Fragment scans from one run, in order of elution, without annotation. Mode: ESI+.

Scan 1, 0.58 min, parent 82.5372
strong (>30%): 56.9652 62.0270 78.0752
medium (5-30%): 53.9376 60.9961 71.0393 72.0283 77.0002 77.0085

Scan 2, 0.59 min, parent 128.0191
strong (>30%): 118.0349 123.0137
medium (5-30%): 55.9339 97.0070 97.0113 100.0241 105.0046 124.0145 125.0123
weak (<5%): 70.0635 82.0117 82.0660 84.0307 86.9957 95.0189 95.0498 102.9681 109.0338 110.0588 116.0294 119.0396 119.9533 121.9517 123.9435 123.9666 124.9560 125.0208 125.9592 125.9691 125.9868

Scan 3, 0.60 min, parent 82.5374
strong (>30%): 58.9982 60.9946 71.0292 77.0085 78.0090
medium (5-30%): 49.9848 56.9638 61.0059 63.9409 68.9911 72.0275 79.0061 81.0276

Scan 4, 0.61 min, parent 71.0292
strong (>30%): 58.9976 68.5264
medium (5-30%): 49.4088 49.9876 59.5218 66.4708 69.0290 71.0287
weak (<5%): 63.6723 67.9994 68.9929

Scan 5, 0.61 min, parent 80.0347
strong (>30%): 58.9998 77.0079 80.0342
medium (5-30%): 56.9639 78.0078

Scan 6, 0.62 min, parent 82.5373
strong (>30%): 58.9982 71.0290 77.0090 78.0092 80.0339
medium (5-30%): 53.9968 59.9985 72.0278 78.0236 79.0004 79.0077 81.0333

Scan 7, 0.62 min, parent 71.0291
strong (>30%): 58.9977 68.5266 71.0298
medium (5-30%): 49.9873 53.9970
weak (<5%): 48.5475 59.0462 59.4385 59.5219 59.5926 59.9987 62.0185 62.0236 66.2664 67.9977 68.9944 69.0268 69.5276

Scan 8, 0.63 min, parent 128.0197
strong (>30%): 118.0348 123.0135
medium (5-30%): 105.0035 124.0152 125.0111
weak (<5%): 86.9924 100.0239 119.0363 128.0213

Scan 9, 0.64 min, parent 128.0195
strong (>30%): 118.0350 123.0137
medium (5-30%): 105.0033 124.0141 125.0113
weak (<5%): 86.9932 100.0261 119.0365 120.0335 128.0191

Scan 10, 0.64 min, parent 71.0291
strong (>30%): 58.9977 68.5268 71.0295
medium (5-30%): 49.9878 59.5226 69.0264
weak (<5%): 45.9681 47.0139 51.4010 67.9993 68.9928

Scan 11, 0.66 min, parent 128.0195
strong (>30%): 118.0347 123.0137
medium (5-30%): 105.0037 124.0147 125.0116
weak (<5%): 86.9935 100.0243 120.0324 128.0183

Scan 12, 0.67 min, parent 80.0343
strong (>30%): 77.0083
medium (5-30%): 58.9976 59.9979 71.0286 77.1009 78.0063

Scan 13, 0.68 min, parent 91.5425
strong (>30%): 58.9977 71.0294 77.0086 80.0348
medium (5-30%): 49.9883 78.0094 79.0058 82.0135 89.0401
weak (<5%): 59.9974 60.9949 67.9987 69.0289

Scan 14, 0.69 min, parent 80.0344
strong (>30%): 45.3715 58.9969 67.1606 68.8115 69.3373 77.0098

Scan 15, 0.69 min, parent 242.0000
strong (>30%): 162.9938 218.9834
medium (5-30%): 153.0090 163.9949 164.9919 190.9891 219.9853 220.9821
weak (<5%): 98.9782 116.9874 126.9740 134.9983 144.9824 154.0099 155.0074 181.0046 191.9892 192.9884 200.9739 241.9983

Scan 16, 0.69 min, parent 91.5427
strong (>30%): 58.9981 71.0291 77.0084 80.0346 82.0135
medium (5-30%): 59.9985 62.0270 67.9969 78.0086 79.0061 89.0408
weak (<5%): 49.9890 62.0182 69.0328 80.1036

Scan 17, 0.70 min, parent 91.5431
strong (>30%): 58.9984 71.0289 77.0084 80.0344 82.0134
medium (5-30%): 59.9982 62.0245 67.9962 68.9932 78.0078 84.0380 87.0426 89.0405
weak (<5%): 58.9444 81.0365 83.0382 84.0175 86.0082

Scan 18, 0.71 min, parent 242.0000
strong (>30%): 162.9938 218.9833
medium (5-30%): 119.0192 134.9995 137.0284 153.0090 163.9954 164.9909 190.9888 219.9840 220.9829
weak (<5%): 98.9789 100.9763 101.0078 108.9630 116.9894 123.0135 126.9731 128.9729 144.9849 145.9831 154.0097 155.0046 157.0334 161.0276 175.0461 181.0035 182.0040 191.9904 192.9862 192.9934 200.9738 205.0582 221.9813 223.0667 241.9996

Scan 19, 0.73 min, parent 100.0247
strong (>30%): 58.9529 76.9634 94.9748
medium (5-30%): 58.0663 59.9548 60.9504 78.9611 82.0666 96.9729
weak (<5%): 55.0186 57.0331 59.0416 59.0618 61.0102 69.0329 76.9430 95.9739 97.0082

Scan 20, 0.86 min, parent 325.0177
strong (>30%): 142.9380 205.0684
medium (5-30%): 144.9335 148.9783 192.9848 206.0764
weak (<5%): 57.0688 85.0291 107.9489 112.0495 112.0579 125.9604 130.9743 132.9586 142.8351 145.0438 146.9632 149.9628 150.9738 151.1655 160.9587 165.0003 174.9679 183.8231 185.9659 197.0620 202.9601 205.0445 205.1856 220.9622 228.9364 245.0481 252.9977 280.9950 283.2076 325.0164

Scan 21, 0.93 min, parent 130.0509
strong (>30%): 84.0438
medium (5-30%): 53.0370 55.9348 56.0485 82.0380 82.0670 86.0580 86.0951 94.0634 97.0120 111.0332 115.0355 123.0118 124.0160 125.9690 126.0355 130.0514
weak (<5%): 55.0187 57.0317 68.9973 73.0285 83.0577 84.0786 85.0500 85.0612 106.9804 108.9197 108.9598 110.0311 113.9925 115.0413 123.9627 124.9559 126.9647 128.0167 128.0429

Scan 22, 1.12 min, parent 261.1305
strong (>30%): 261.1300
medium (5-30%): 91.0521 100.0792 119.9657 120.8408 121.0264 138.1170 142.9465 143.9327 146.9598 164.9188 190.9537
weak (<5%): 91.0598 93.0316 95.0464 103.0550 112.8826 121.0630 130.0862 130.9719 138.0323 138.0508 142.0934 142.9363 144.9440 153.9528 156.1078 158.0054 164.0432 165.0558 169.0124 182.9915 190.1560 244.1207 259.1199 259.2136

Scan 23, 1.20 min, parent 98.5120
strong (>30%): 55.0430 56.0499 83.0356 96.0447 96.9964
medium (5-30%): 87.0042 90.9471

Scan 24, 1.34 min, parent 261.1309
strong (>30%): 261.1314
medium (5-30%): 120.0872
weak (<5%): 81.0353 84.0443 86.0477 90.9495 91.0541 94.0681 95.0106 114.9638 114.9839 125.9635 127.0319 128.0540 128.9198 130.0735 134.0391 137.0527 141.0732 146.9632 148.9864 157.0472 158.0595 164.9179 166.9977 176.0455 194.9392 197.9925 202.8975 207.9375 208.9418 211.9267 213.9736 214.9513 219.0203 254.8876

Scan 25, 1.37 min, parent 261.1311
strong (>30%): 261.1333
medium (5-30%): 71.0104 79.0571 107.0486 146.0241 161.0999 167.9415 171.0812 174.9836 190.9507 218.1190 253.9632
weak (<5%): 67.0550 84.9386 95.0873 99.0447 108.0474 111.0537 134.0160 137.0279 139.0381 142.9357 147.0814 151.0456 156.0693 157.9045 166.9565 168.9805 192.9906 197.9977 198.9916 221.0777 227.9767 228.1889 232.2067 239.0298

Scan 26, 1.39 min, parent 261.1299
strong (>30%): 261.1312
medium (5-30%): 86.0975 89.9394 93.0731 126.1009 129.0609 138.0381 141.0644 144.9654 168.0595 190.9716 200.0707 203.8490 209.9345 218.8295 221.9265 227.8930 233.0462 255.9329
weak (<5%): 138.9944 145.9262 155.0767 156.9905 164.9182 174.9838 181.0586 182.0315 184.1013 190.9568 205.0358 209.9049 218.9850 219.0966 227.9982 229.0031 243.9161

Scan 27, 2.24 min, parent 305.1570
strong (>30%): 305.1594
medium (5-30%): 79.0531 93.0736 125.0895 146.9946 148.9563 178.9846 185.1041 195.9568 206.0995 226.8883 226.9501 226.9603 232.0270 236.9050 237.8816 250.9726 253.9005 258.2184 263.9155 287.1977 288.9758 297.8560 299.9484 303.1793
weak (<5%): 95.0842 131.9298 143.1113 146.9689 149.0298 189.0214 212.9653 215.8995 234.0970 252.9621 276.8850

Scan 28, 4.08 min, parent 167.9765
strong (>30%): 77.0409 80.9470 84.9593 98.9565 111.0077 115.0522 116.9670 120.9844 121.0701 138.9922 139.9806
medium (5-30%): 56.9610 71.9457 81.0685 100.0222 102.9505 102.9707 103.0521 107.0475 112.0168 112.0300 118.9614 120.9761 121.0388 123.9646 126.0344 127.0343 131.9743 136.0448 137.9638 137.9900 144.9593 146.9605 146.9836 154.9675 160.0496

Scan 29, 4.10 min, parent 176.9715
strong (>30%): 90.8980 91.0542 97.0098 125.0033 138.9893 146.9637 148.0812
medium (5-30%): 56.9657 71.9304 80.9438 81.0686 86.9566 90.9062 90.9517 92.9000 97.0226 102.9462 112.1016 115.0207 118.9981 128.9254 131.0763 131.9774 134.9658 138.9996 144.9366 146.9339 148.9273 152.9746 153.0046 153.9724 167.0105 167.0271 169.9486 172.9564 173.0367

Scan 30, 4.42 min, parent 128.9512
strong (>30%): 97.0081
medium (5-30%): 55.0561 55.9334 71.9285 71.9508 78.9980 82.0652 84.0432 84.0796 96.9557 107.9488 108.9618 116.9698 124.0196 125.0031 125.0125 125.9647 126.9766
weak (<5%): 58.0615 70.0648 79.0546 83.0234 84.0671 86.0974 97.9558 99.0208 110.0614 114.9694 117.1171 123.9433 124.9719 125.9486 126.9118 127.0867

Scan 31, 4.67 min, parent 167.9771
strong (>30%): 116.9652 138.9904 154.9663
medium (5-30%): 56.9645 68.9960 79.0505 80.9470 81.0451 81.9448 83.9393 84.9596 97.0068 98.9538 100.0227 100.0745 102.9705 104.9028 105.9582 108.9573 112.0769 115.0576 115.9703 117.9678 120.9745 121.0632 136.0367 136.0474 138.9538 139.9809 139.9946 140.9893 143.9989 144.9730 147.0346 149.0073 162.0035

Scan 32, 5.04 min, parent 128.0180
strong (>30%): 55.9344 97.0082
medium (5-30%): 56.0506 67.0415 70.0596 72.9374 78.9956 82.0661 84.0775 88.0739 102.9726 106.9587 109.0311 111.9926 112.1001 113.1161 115.9691 116.9705 118.0336 118.0413 120.0223 120.0340 123.0115 123.9624 124.9326 124.9767 125.9590
weak (<5%): 56.9324 80.0564 84.0392 84.0707 84.0902 90.9039 106.9821 118.9444 123.1430

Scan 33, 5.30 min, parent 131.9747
strong (>30%): 86.0942 97.0074
medium (5-30%): 56.0482 56.9634 57.9575 61.0100 61.9042 69.0325 71.0694 84.0664 84.9590 88.0801 90.9023 98.0063 98.0824 98.9948 99.0448 100.0512 106.9984 108.9600 111.0228 115.0166 120.9782 122.0469 123.0168 124.0175 125.0097 125.9622 126.9268 128.9960 129.1033 131.9721

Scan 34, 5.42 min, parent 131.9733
strong (>30%): 70.0636 97.0079
medium (5-30%): 56.0569 56.9634 57.0530 71.0760 74.9356 77.0072 78.9956 82.0663 84.0679 84.0794 84.0853 84.9590 85.0075 86.0838 86.0951 88.0524 90.9015 90.9485 91.0541 92.8993 97.9131 98.0055 98.0189 99.0019 102.0153 108.9127 116.9719 117.0161 117.0278 122.0205 129.0677 129.0972

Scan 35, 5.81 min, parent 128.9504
strong (>30%): 97.0080
medium (5-30%): 46.9946 53.0383 55.9340 56.9669 70.0628 78.9974 79.0531 82.0639 85.0067 86.0572 88.0771 88.9809 90.9470 95.9494 105.0047 108.9556 110.0618 117.9643 120.0214 123.0125 123.9647 125.9604
weak (<5%): 56.0499 57.9359 79.0232 84.0808 85.0769 86.0834 106.9798 120.9811 126.9708 127.0354 128.9502

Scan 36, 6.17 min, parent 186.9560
strong (>30%): 106.9433 108.9586 125.9605 136.9526 181.9518
medium (5-30%): 79.0521 90.9466 97.0092 97.1024 97.9692 104.8911 113.9672 114.0880 114.9702 118.9427 119.9801 120.9816 123.0190 123.9450 123.9511 125.0935 126.9662 131.9799 133.9826 138.9927 141.0625 141.9565 143.0533 146.9605 147.9707 153.9548 154.9704 159.9651 165.0774 170.1150 185.1146

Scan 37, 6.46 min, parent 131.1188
strong (>30%): 97.0073
medium (5-30%): 78.9959 88.0758 97.9920 99.0134 108.9124 113.0472 117.9571 120.0185 125.9591 126.9225 128.0636 131.1171
weak (<5%): 44.9893 45.0337 58.0651 69.0697 71.9313 72.9378 74.0602 83.0612 83.0683 84.0145 86.0585 86.0979 90.8999 90.9063 98.0537 98.9510 99.0030 103.0410 120.0264 121.0283 126.9689 127.0009 129.1012

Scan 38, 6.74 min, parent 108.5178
strong (>30%): 87.0047
medium (5-30%): 55.9341 56.0325 60.0867 72.9363 76.8928 88.0029 90.9524 96.0105 96.9386 97.0093 99.9495 105.0006 106.0148
weak (<5%): 91.9465 98.9387

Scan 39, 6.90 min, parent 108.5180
strong (>30%): 87.0041 90.9483 96.0085 97.0088
medium (5-30%): 56.9632 71.9383 77.9981 84.0109 86.0059 86.9924 91.0596 94.0124 95.0108 96.0500 99.9526 102.9564 105.9378

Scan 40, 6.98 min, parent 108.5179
strong (>30%): 55.9343 87.0049 96.0090
medium (5-30%): 53.0393 53.9407 57.9341 68.9511 69.0681 72.9362 86.0062 88.0059 88.0236 89.9403 90.9520 92.9466 94.0121 95.0512 97.0089 97.9953 99.0145 99.9491 101.9470 106.0152

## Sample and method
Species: Dictyotales
MS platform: UHPLC-ESI-MS qTof
Preparation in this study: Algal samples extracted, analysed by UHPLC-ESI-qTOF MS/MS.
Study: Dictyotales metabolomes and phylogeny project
